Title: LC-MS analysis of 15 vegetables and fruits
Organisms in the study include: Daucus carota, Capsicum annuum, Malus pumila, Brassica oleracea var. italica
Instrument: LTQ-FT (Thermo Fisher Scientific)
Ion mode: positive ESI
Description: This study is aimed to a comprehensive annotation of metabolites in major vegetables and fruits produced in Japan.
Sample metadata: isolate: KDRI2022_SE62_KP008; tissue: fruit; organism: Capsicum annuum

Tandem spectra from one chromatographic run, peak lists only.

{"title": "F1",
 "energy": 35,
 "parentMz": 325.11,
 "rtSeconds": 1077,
 "masses": [96.79, 212.13, 268.12, 269.13, 288.93],
 "heights": [5, 4, 100, 22, 6]}

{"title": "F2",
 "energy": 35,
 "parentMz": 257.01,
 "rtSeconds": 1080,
 "masses": [123.83, 125.02, 129.97, 147.03, 155.03, 187.04, 210.30, 211.05, 227.02, 228.99, 238.23, 239.05, 240.05, 247.88],
 "heights": [24, 23, 23, 15, 31, 21, 27, 38, 15, 44, 30, 100, 23, 24]}

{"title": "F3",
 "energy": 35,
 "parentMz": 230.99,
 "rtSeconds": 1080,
 "masses": [86.19, 114.84, 127.06, 130.85, 158.66, 183.05, 184.81, 194.13, 195.11, 200.96, 201.96, 202.90, 212.06, 213.12],
 "heights": [13, 23, 17, 30, 24, 22, 67, 16, 17, 16, 14, 42, 45, 100]}

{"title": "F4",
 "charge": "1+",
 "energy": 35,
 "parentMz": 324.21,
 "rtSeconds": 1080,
 "masses": [268.10],
 "heights": [100]}

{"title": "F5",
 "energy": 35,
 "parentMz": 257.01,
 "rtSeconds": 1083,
 "masses": [113.90, 123.86, 130.91, 154.81, 173.10, 187.09, 195.92, 196.84, 211.06, 216.03, 228.22, 229.12, 239.07, 240.23],
 "heights": [24, 26, 30, 33, 53, 31, 28, 40, 66, 23, 46, 39, 100, 30]}

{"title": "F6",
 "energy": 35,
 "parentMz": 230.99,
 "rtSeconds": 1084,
 "masses": [114.80, 126.94, 130.86, 183.08, 184.25, 185.05, 189.95, 193.88, 195.07, 201.49, 202.43, 203.06, 212.07, 213.04],
 "heights": [32, 27, 46, 18, 24, 69, 33, 17, 39, 34, 22, 28, 61, 100]}

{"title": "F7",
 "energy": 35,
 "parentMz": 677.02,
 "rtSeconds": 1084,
 "masses": [245.28, 385.28, 476.91, 478.87, 484.03, 484.74, 496.82, 500.97, 514.52, 530.93, 564.76, 578.88, 637.03],
 "heights": [12, 32, 41, 22, 28, 35, 16, 22, 8, 22, 21, 100, 17]}

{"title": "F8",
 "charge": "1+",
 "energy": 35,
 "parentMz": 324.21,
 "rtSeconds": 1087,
 "masses": [212.08, 268.13],
 "heights": [3, 100]}

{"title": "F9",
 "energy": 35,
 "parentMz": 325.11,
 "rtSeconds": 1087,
 "masses": [96.87, 212.08, 212.97, 268.11, 269.16, 288.87],
 "heights": [5, 5, 3, 100, 22, 6]}

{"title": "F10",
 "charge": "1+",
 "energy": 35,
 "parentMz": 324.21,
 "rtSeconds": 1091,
 "masses": [212.03, 268.11],
 "heights": [3, 100]}

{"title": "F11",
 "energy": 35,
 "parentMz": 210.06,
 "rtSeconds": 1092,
 "masses": [174.82, 192.87],
 "heights": [6, 100]}

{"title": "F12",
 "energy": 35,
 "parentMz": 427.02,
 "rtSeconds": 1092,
 "masses": [298.05, 306.96, 318.98, 330.99, 336.93, 348.92, 364.75, 366.96, 390.98, 408.99],
 "heights": [26, 62, 88, 7, 100, 4, 6, 60, 12, 84]}

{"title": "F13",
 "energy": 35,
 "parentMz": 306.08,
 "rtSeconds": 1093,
 "masses": [129.94, 177.02, 287.34, 288.08],
 "heights": [100, 4, 13, 36]}

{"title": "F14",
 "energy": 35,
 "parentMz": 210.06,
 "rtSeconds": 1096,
 "masses": [174.90, 192.79],
 "heights": [6, 100]}

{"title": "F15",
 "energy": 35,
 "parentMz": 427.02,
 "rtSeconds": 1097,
 "masses": [298.07, 306.92, 318.99, 321.02, 331.00, 336.90, 364.98, 367.05, 390.93, 396.85, 408.98],
 "heights": [35, 57, 91, 5, 4, 100, 5, 65, 15, 3, 100]}

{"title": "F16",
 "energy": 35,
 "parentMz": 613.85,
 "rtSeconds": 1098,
 "masses": [308.68, 349.38, 355.16, 373.84, 415.17, 421.20, 422.07, 434.91, 437.14, 438.13, 484.25, 526.03, 564.44, 595.28],
 "heights": [38, 34, 69, 37, 34, 20, 39, 31, 38, 44, 100, 62, 25, 19]}

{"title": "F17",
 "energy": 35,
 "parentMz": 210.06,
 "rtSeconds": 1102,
 "masses": [174.93, 192.84],
 "heights": [6, 100]}

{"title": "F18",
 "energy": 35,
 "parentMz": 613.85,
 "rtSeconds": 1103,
 "masses": [349.46, 355.12, 356.21, 411.39, 436.46, 438.00, 450.13, 467.24, 484.24, 485.12, 515.97, 570.66, 584.25, 595.01],
 "heights": [14, 100, 74, 15, 15, 22, 26, 16, 94, 24, 39, 17, 15, 39]}

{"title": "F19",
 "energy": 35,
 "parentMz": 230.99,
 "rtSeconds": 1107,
 "masses": [130.84, 143.04, 182.08, 183.05, 185.04, 186.50, 189.05, 189.95, 194.03, 195.08, 202.01, 203.08, 212.27, 213.00],
 "heights": [41, 15, 17, 18, 51, 16, 15, 22, 23, 28, 48, 27, 100, 100]}

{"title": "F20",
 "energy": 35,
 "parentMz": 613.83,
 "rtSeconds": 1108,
 "masses": [193.13, 349.66, 355.25, 356.21, 392.97, 431.05, 455.13, 484.04, 485.16, 495.44, 497.92, 567.73, 595.02, 597.14],
 "heights": [17, 47, 70, 18, 23, 18, 51, 100, 18, 18, 18, 17, 25, 50]}

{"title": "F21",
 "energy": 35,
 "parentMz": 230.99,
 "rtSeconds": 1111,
 "masses": [130.87, 152.73, 158.99, 183.03, 184.06, 184.98, 188.88, 189.96, 193.96, 195.11, 201.92, 203.00, 211.99, 213.07],
 "heights": [18, 11, 8, 14, 9, 34, 14, 14, 9, 9, 24, 25, 45, 100]}

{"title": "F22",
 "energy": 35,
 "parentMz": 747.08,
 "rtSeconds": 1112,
 "masses": [412.49, 539.10, 555.28, 566.06, 607.38, 646.83, 648.98, 651.31, 658.65, 673.53, 728.35],
 "heights": [13, 10, 100, 8, 23, 15, 14, 19, 97, 38, 40]}

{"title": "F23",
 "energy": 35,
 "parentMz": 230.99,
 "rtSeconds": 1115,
 "masses": [114.76, 126.91, 130.85, 140.00, 183.03, 184.10, 185.04, 189.08, 193.96, 195.03, 201.98, 203.01, 212.00, 213.01],
 "heights": [6, 8, 13, 7, 14, 7, 26, 8, 8, 20, 18, 20, 30, 100]}

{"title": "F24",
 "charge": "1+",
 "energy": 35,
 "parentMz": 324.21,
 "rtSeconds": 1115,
 "masses": [268.11],
 "heights": [100]}

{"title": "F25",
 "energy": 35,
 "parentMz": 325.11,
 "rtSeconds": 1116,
 "masses": [96.90, 212.10, 268.14, 269.14, 288.79],
 "heights": [5, 3, 100, 20, 5]}

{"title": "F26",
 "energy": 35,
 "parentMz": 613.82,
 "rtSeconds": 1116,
 "masses": [248.14, 340.31, 343.08, 355.19, 356.10, 371.34, 373.75, 411.29, 436.76, 439.44, 479.37, 483.99, 567.73, 596.32],
 "heights": [30, 29, 15, 63, 19, 17, 30, 17, 38, 25, 27, 100, 25, 17]}

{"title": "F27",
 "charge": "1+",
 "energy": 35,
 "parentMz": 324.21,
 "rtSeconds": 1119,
 "masses": [212.00, 268.12],
 "heights": [3, 100]}

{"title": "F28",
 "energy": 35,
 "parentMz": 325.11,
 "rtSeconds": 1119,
 "masses": [96.90, 212.02, 268.10, 269.26, 288.93],
 "heights": [4, 3, 100, 22, 7]}

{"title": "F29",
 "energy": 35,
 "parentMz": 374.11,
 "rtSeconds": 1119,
 "masses": [165.00, 182.01, 285.98, 356.04],
 "heights": [12, 100, 7, 10]}

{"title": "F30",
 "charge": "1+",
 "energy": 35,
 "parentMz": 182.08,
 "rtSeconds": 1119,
 "masses": [136.02, 164.91],
 "heights": [25, 100]}

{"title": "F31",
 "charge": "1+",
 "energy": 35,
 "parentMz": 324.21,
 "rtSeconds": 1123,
 "masses": [212.07, 268.11],
 "heights": [3, 100]}

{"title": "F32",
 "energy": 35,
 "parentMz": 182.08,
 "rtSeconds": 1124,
 "masses": [135.93, 164.92],
 "heights": [25, 100]}

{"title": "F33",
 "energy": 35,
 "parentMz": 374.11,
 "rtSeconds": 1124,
 "masses": [135.96, 147.08, 164.91, 181.98, 286.01, 328.27, 356.14],
 "heights": [8, 3, 15, 100, 4, 4, 6]}

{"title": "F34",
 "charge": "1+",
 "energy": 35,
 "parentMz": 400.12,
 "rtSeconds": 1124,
 "masses": [135.92, 164.90, 182.06],
 "heights": [6, 14, 100]}

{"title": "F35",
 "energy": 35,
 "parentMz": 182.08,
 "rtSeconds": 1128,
 "masses": [135.89, 164.88],
 "heights": [25, 100]}

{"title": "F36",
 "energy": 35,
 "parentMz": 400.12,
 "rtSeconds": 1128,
 "masses": [122.98, 135.93, 146.90, 164.93, 181.97],
 "heights": [4, 9, 4, 16, 100]}

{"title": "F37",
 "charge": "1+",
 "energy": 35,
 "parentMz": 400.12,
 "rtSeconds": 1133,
 "masses": [136.02, 164.99, 182.03, 382.06],
 "heights": [7, 22, 100, 4]}

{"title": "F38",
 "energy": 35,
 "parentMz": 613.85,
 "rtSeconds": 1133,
 "masses": [239.21, 289.59, 315.48, 330.17, 355.20, 411.33, 415.43, 437.97, 484.20, 494.60, 522.98, 538.32, 569.27, 596.02],
 "heights": [14, 17, 31, 36, 61, 20, 22, 19, 100, 19, 12, 15, 20, 37]}

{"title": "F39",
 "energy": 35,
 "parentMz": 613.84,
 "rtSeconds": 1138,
 "masses": [323.13, 355.28, 356.06, 402.89, 415.29, 433.98, 438.95, 439.81, 484.22, 505.86, 541.97, 576.72, 595.32, 596.53],
 "heights": [35, 37, 23, 33, 22, 22, 29, 45, 100, 31, 31, 39, 32, 35]}

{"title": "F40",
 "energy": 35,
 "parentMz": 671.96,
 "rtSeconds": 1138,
 "masses": [265.14, 469.23, 491.53, 492.31, 494.00, 519.81, 531.13, 539.71, 566.78, 575.66, 612.87, 628.51, 653.22, 655.15],
 "heights": [14, 26, 21, 41, 74, 17, 62, 49, 15, 91, 17, 17, 41, 100]}

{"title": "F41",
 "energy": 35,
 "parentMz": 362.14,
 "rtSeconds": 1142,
 "masses": [164.87, 182.03, 187.03, 256.05, 280.86, 289.71, 315.99, 317.71, 320.97, 343.43, 344.23, 352.98],
 "heights": [3, 100, 3, 6, 4, 4, 4, 5, 4, 4, 16, 4]}

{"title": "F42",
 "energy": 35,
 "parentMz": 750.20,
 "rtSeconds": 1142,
 "masses": [462.84, 467.60, 557.93, 573.24, 607.86, 621.13, 658.81],
 "heights": [23, 100, 85, 45, 18, 56, 66]}

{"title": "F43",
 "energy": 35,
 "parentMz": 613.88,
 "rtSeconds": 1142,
 "masses": [284.07, 306.35, 307.26, 308.76, 355.30, 385.31, 410.49, 415.14, 433.19, 433.91, 484.21, 515.90, 595.54, 596.16],
 "heights": [45, 61, 20, 23, 36, 26, 26, 42, 25, 100, 74, 29, 49, 25]}

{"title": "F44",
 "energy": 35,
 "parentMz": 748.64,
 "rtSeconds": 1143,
 "masses": [556.50, 567.09, 613.99, 630.45, 649.86, 712.11, 719.70, 731.23, 748.47],
 "heights": [34, 58, 26, 15, 100, 45, 13, 18, 64]}

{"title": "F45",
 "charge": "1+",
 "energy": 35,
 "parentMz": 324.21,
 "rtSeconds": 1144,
 "masses": [212.09, 268.09],
 "heights": [4, 100]}

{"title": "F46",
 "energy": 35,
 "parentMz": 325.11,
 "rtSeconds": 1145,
 "masses": [212.01, 268.12, 269.16, 288.96],
 "heights": [3, 100, 22, 8]}

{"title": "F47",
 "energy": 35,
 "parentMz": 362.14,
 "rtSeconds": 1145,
 "masses": [135.97, 165.06, 181.99, 214.86, 255.87, 270.05, 302.15, 315.95, 326.73, 340.11, 344.00],
 "heights": [4, 8, 100, 6, 5, 3, 4, 5, 3, 4, 13]}

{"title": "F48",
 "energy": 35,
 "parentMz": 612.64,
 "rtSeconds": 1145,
 "masses": [176.87, 315.22, 355.10, 409.21, 414.19, 430.95, 432.15, 463.30, 550.19, 567.30, 577.49, 594.05, 594.86, 596.22],
 "heights": [24, 22, 50, 56, 26, 100, 25, 30, 21, 21, 24, 30, 38, 36]}

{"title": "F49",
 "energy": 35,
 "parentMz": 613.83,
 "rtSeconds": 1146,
 "masses": [309.28, 315.23, 355.15, 376.92, 409.17, 432.11, 433.34, 449.28, 484.10, 485.21, 551.05, 584.04, 595.15, 595.96],
 "heights": [15, 13, 57, 19, 26, 46, 21, 20, 100, 88, 17, 21, 76, 42]}

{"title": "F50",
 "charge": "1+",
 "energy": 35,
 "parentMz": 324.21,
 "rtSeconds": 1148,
 "masses": [268.14],
 "heights": [100]}

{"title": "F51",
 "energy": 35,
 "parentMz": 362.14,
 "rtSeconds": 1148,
 "masses": [135.98, 147.10, 164.87, 181.99, 200.02, 272.04, 283.53, 300.91, 305.15, 316.62, 317.32, 325.81, 343.94, 352.77],
 "heights": [6, 5, 25, 100, 3, 4, 4, 6, 3, 10, 4, 3, 35, 4]}

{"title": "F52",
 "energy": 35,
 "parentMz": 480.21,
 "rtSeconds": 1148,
 "masses": [146.91, 164.97, 181.99],
 "heights": [3, 22, 100]}

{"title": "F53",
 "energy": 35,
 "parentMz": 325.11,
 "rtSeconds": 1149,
 "masses": [212.05, 268.12, 269.19, 289.00],
 "heights": [3, 100, 19, 5]}

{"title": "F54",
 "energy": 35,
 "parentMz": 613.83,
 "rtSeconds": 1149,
 "masses": [306.14, 334.06, 347.19, 355.05, 373.16, 436.04, 480.06, 482.10, 484.23, 485.10, 549.99, 594.04, 595.08, 597.35],
 "heights": [15, 22, 12, 39, 18, 14, 11, 21, 100, 37, 13, 11, 14, 10]}

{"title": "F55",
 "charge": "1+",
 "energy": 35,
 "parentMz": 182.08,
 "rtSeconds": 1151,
 "masses": [135.93, 164.98],
 "heights": [25, 100]}

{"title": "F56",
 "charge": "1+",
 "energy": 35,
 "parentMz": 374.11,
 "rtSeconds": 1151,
 "masses": [136.07, 164.99, 181.96, 356.13],
 "heights": [4, 13, 100, 6]}

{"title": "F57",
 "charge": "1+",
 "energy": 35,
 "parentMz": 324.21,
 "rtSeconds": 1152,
 "masses": [212.02, 268.10],
 "heights": [4, 100]}

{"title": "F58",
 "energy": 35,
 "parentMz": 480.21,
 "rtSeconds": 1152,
 "masses": [136.01, 147.04, 165.00, 181.99],
 "heights": [5, 5, 17, 100]}

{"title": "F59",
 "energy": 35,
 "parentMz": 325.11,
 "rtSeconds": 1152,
 "masses": [268.12, 269.23, 288.88],
 "heights": [100, 20, 7]}

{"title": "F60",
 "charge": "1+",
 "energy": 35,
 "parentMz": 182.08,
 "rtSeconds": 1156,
 "masses": [135.91, 164.91],
 "heights": [25, 100]}

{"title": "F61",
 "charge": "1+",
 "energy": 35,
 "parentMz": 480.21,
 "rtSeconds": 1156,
 "masses": [146.90, 165.04, 182.02],
 "heights": [5, 15, 100]}

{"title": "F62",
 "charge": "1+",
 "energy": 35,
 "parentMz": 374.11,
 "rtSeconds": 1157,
 "masses": [135.99, 165.00, 181.93, 356.10],
 "heights": [3, 9, 100, 5]}

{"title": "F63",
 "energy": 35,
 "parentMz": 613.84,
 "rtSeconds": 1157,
 "masses": [209.18, 329.14, 355.12, 421.22, 432.07, 481.34, 484.13, 485.37, 508.91, 509.54, 516.12, 551.15, 595.19, 596.72],
 "heights": [20, 19, 68, 100, 50, 49, 99, 32, 27, 18, 59, 88, 28, 24]}

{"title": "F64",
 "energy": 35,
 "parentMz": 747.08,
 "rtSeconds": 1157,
 "masses": [266.13, 399.02, 424.97, 482.34, 536.13, 566.01, 570.91, 602.18, 649.25, 686.04, 687.23, 729.62],
 "heights": [17, 35, 36, 100, 46, 42, 26, 15, 30, 13, 9, 22]}

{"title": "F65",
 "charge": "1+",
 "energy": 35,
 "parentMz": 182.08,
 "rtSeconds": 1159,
 "masses": [135.94, 164.92],
 "heights": [24, 100]}

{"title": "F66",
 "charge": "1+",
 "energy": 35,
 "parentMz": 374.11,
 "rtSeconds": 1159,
 "masses": [135.98, 165.00, 181.94, 356.16],
 "heights": [3, 11, 100, 5]}

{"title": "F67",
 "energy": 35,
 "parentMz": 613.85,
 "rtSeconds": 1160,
 "masses": [280.10, 305.47, 355.13, 356.07, 421.18, 424.32, 431.99, 455.20, 473.24, 484.08, 538.24, 570.38, 595.31, 596.16],
 "heights": [16, 17, 28, 14, 51, 17, 38, 14, 15, 100, 23, 22, 28, 11]}

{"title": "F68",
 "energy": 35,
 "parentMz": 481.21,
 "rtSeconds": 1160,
 "masses": [146.82, 164.96, 165.91, 181.95, 183.04, 288.95, 299.88, 367.92, 383.00, 435.79, 440.80, 463.49],
 "heights": [13, 13, 13, 100, 69, 4, 5, 3, 3, 4, 3, 7]}

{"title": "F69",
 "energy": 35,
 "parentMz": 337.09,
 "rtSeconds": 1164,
 "masses": [109.00, 216.89, 225.18, 247.05, 265.18, 277.08, 291.02, 292.10, 292.88, 295.59, 301.11, 305.11, 308.37, 319.01],
 "heights": [9, 8, 14, 28, 9, 13, 20, 13, 13, 8, 26, 6, 8, 100]}

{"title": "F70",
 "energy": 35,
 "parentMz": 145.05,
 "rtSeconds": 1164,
 "masses": [84.89, 98.88, 126.85],
 "heights": [4, 26, 100]}

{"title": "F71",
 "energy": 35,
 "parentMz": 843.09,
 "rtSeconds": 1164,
 "masses": [561.14, 662.22, 745.14],
 "heights": [40, 98, 100]}

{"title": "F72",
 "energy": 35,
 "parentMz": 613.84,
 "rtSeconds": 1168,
 "masses": [355.15, 360.15, 395.72, 421.05, 432.03, 433.11, 454.00, 455.31, 462.87, 484.23, 484.99, 515.30, 516.00, 552.41],
 "heights": [83, 81, 62, 100, 91, 61, 38, 36, 48, 74, 68, 55, 84, 34]}

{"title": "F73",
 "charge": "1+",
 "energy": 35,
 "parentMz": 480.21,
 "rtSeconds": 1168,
 "masses": [164.90, 166.08, 182.01, 182.97, 299.89, 301.25, 335.03, 435.35, 463.14, 472.91],
 "heights": [18, 5, 100, 50, 4, 8, 4, 4, 7, 4]}

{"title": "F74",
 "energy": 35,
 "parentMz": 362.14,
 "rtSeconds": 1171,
 "masses": [136.10, 164.91, 175.14, 181.30, 181.95, 316.07, 344.18],
 "heights": [4, 17, 3, 7, 100, 6, 12]}

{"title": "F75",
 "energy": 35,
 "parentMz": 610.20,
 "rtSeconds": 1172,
 "masses": [181.99, 283.14, 429.05, 501.72, 592.32, 594.51],
 "heights": [100, 4, 10, 4, 3, 10]}

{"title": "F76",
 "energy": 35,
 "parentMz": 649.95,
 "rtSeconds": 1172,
 "masses": [309.52, 325.01, 495.38, 520.95, 551.90, 590.93, 605.85, 630.79, 631.86],
 "heights": [100, 21, 25, 30, 58, 55, 87, 61, 12]}

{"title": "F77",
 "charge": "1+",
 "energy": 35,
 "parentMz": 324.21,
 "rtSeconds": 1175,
 "masses": [212.04, 268.10],
 "heights": [3, 100]}

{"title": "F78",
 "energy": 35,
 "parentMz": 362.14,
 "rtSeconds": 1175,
 "masses": [165.06, 182.05, 316.12, 343.30, 344.25, 345.27],
 "heights": [8, 100, 3, 6, 5, 4]}

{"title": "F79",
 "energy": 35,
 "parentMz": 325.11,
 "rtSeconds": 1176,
 "masses": [212.06, 268.10, 269.14, 288.79],
 "heights": [3, 100, 21, 8]}

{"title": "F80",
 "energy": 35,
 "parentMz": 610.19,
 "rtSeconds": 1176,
 "masses": [182.04, 249.09, 313.06, 409.80, 428.01, 429.06, 592.33, 593.28],
 "heights": [100, 5, 5, 4, 4, 21, 9, 4]}

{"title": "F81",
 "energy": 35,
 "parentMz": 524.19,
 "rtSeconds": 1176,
 "masses": [165.05, 182.06, 349.04, 395.17, 427.91, 465.62, 505.89],
 "heights": [18, 100, 6, 4, 5, 3, 9]}

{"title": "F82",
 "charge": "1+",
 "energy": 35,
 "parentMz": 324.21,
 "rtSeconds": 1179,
 "masses": [212.13, 268.08],
 "heights": [3, 100]}

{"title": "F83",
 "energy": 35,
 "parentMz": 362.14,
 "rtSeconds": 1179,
 "masses": [136.00, 165.03, 181.92, 316.04, 317.00, 344.10],
 "heights": [4, 13, 100, 7, 4, 7]}

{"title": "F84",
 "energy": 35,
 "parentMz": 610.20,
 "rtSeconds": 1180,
 "masses": [182.01, 427.89, 429.26, 480.88, 490.01, 563.99, 593.16, 594.45, 598.29, 600.76],
 "heights": [100, 17, 10, 3, 5, 6, 13, 8, 4, 7]}

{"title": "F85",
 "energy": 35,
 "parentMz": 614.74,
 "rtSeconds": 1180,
 "masses": [213.11, 317.24, 350.26, 423.19, 432.12, 453.17, 481.02, 485.18, 513.09, 517.07, 568.93, 570.97, 584.40, 596.76],
 "heights": [79, 58, 35, 96, 74, 28, 33, 73, 46, 33, 69, 26, 35, 100]}

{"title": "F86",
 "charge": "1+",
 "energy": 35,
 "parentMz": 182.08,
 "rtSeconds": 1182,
 "masses": [135.92, 164.91],
 "heights": [26, 100]}

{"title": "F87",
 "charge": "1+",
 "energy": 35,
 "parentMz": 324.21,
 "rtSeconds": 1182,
 "masses": [212.09, 268.11],
 "heights": [3, 100]}

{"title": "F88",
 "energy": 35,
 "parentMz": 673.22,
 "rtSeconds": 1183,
 "masses": [448.07, 477.14, 481.29, 492.40, 493.06, 528.38, 567.23, 576.51, 612.73, 626.66, 628.25, 645.34, 655.02, 664.47],
 "heights": [53, 20, 41, 100, 13, 19, 25, 37, 26, 14, 33, 14, 57, 14]}

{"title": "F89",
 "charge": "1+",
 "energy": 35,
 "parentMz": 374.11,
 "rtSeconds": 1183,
 "masses": [135.91, 164.94, 181.93],
 "heights": [5, 13, 100]}

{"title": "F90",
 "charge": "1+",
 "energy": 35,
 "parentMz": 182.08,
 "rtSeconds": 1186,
 "masses": [135.93, 164.92],
 "heights": [25, 100]}

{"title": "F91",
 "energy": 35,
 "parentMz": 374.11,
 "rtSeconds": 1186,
 "masses": [136.07, 165.01, 181.95, 314.07, 328.86, 356.10],
 "heights": [4, 12, 100, 3, 6, 6]}
